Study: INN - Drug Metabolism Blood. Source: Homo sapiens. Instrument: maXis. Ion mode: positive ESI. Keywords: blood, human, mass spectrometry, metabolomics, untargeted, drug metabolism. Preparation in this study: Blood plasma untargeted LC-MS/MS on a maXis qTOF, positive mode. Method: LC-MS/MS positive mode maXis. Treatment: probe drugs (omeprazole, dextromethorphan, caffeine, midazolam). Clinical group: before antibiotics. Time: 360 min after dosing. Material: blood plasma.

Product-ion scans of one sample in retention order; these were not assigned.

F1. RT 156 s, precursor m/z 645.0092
Large (>10%)	161.152 266.912 360.830 417.012 444.063 480.719 489.024 543.810 551.949 553.777 569.278 582.806 643.009 645.018
Small (<10%)	363.996 474.019 484.682 601.888

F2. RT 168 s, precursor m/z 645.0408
Large (>10%)	198.978 281.061 357.843 359.999 360.907 385.918 388.791 406.167 408.824 446.823 456.930 539.764 560.814 571.924 586.044 604.843 635.382

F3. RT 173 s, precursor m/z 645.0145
Large (>10%)	159.082 222.007 284.847 308.893 316.843 326.807 383.192 402.829 419.915 460.983 503.054 596.747 611.295 613.271 614.045 616.255 641.325 645.015

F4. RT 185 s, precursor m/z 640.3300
Large (>10%)	261.070 287.860 295.008 314.945 359.964 362.905 363.953 382.955 397.939 399.105 428.279 464.302 465.297 539.883 544.444 594.820 611.640 611.912

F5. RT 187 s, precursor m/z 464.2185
Large (>10%)	134.095 198.044 271.205 297.132 377.438 439.069 461.232 464.220
Small (<10%)	168.069 207.099 233.070 254.149 303.138 317.101 322.103 429.745 429.985 459.795

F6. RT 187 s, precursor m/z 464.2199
Large (>10%)	297.130 464.218
Small (<10%)	90.062 140.068 141.019 211.128 233.015 254.195 259.068 262.926 265.099 271.208 289.166 343.195 348.900 423.176 429.202 448.243

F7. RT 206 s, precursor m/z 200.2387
Large (>10%)	145.050 165.126 200.239
Small (<10%)	194.017

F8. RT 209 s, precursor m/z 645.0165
Large (>10%)	235.098 247.070 270.809 271.112 288.889 288.926 299.109 300.875 335.261 354.798 480.892 486.956 522.825 530.011 535.118 544.891 547.221 645.016

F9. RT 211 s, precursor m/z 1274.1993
Large (>10%)	274.090 1192.427 1225.403 1230.644 1236.921 1258.536 1258.590 1263.517 1264.801 1265.457 1266.488 1266.929 1270.249 1270.514 1272.083 1272.331 1272.635 1274.195

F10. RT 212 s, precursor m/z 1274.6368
Large (>10%)	186.099 212.144 274.098 1023.781 1128.831 1227.030 1238.495 1239.789 1251.457 1253.904 1262.179 1262.440 1266.942 1269.410 1271.114 1271.971 1272.210 1274.625

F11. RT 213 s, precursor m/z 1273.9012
Large (>10%)	84.084 204.087 274.095 366.137 462.230 575.304 754.857 1045.742 1072.254 1079.524 1200.496 1231.304 1242.331 1263.471 1264.615 1269.642 1271.868 1273.899

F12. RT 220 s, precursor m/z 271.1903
Large (>10%)	271.190
Small (<10%)	117.995 166.940 196.140 206.927 220.909 229.091 245.879 255.143 268.180 269.184
